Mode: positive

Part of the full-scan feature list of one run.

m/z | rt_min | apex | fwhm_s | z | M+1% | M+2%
488.263 | 9.10 | 3.7e1 | 3 | - | - | -
489.110 | 9.11 | 3.7e1 | 5 | - | - | -
829.275 | 9.11 | 3.4e1 | 3 | - | - | -
321.045 | 9.11 | 2.7e1 | 5 | - | - | -
370.176 | 9.11 | 2.4e1 | 5 | - | - | -
102.093 | 9.11 | 2.1e1 | 10 | - | - | -
811.306 | 9.11 | 1.8e1 | 5 | - | - | -
586.023 | 9.11 | 1.2e1 | 3 | - | - | -
487.106 | 9.12 | 6.3e1 | 3 | - | - | -
724.225 | 9.12 | 5.8e1 | 3 | - | - | -
828.288 | 9.12 | 4.4e1 | 4 | - | - | -
370.169 | 9.12 | 2.8e1 | 5 | - | - | -
263.098 | 9.12 | 2.6e1 | 4 | - | - | -
129.059 | 9.12 | 2.5e1 | 5 | - | - | -
247.004 | 9.12 | 2.5e1 | 4 | - | - | -
355.114 | 9.12 | 2.5e1 | 4 | - | - | -
127.039 | 9.12 | 1.8e1 | 3 | - | - | -
295.080 | 9.12 | 1.8e1 | 3 | - | - | -
222.058 | 9.12 | 1.4e1 | 5 | - | - | -
410.171 | 9.12 | 5.5e1 | 4 | - | - | -
488.271 | 9.12 | 4.8e1 | 3 | - | - | -
366.048 | 9.12 | 4.6e1 | 6 | - | - | -
147.068 | 9.12 | 4.3e1 | 5 | - | - | -
235.012 | 9.12 | 2.7e1 | 3 | - | - | -
119.050 | 9.12 | 2.4e1 | 5 | - | - | -
221.055 | 9.12 | 2.1e1 | 5 | - | - | -
415.139 | 9.12 | 1.6e1 | 4 | - | - | -
440.096 | 9.13 | 3.7e1 | 5 | - | - | -
323.041 | 9.13 | 2.5e1 | 6 | - | - | -
442.113 | 9.13 | 1.9e1 | 5 | - | - | -
288.294 | 9.15 | 3.0e1 | 3 | - | - | -
102.091 | 9.15 | 2.3e1 | 7 | - | - | -
115.963 | 9.15 | 1.5e1 | 5 | - | - | -
143.963 | 9.17 | 2.1e1 | 12 | - | - | -
241.889 | 9.17 | 1.7e1 | 4 | - | - | -
172.007 | 9.17 | 1.1e1 | 2 | - | - | -
130.968 | 9.18 | 4.3e1 | 23 | - | - | -
201.010 | 9.18 | 2.1e1 | 5 | - | - | -
186.961 | 9.20 | 4.7e1 | 12 | - | - | -
139.986 | 9.22 | 1.9e1 | 5 | - | - | -
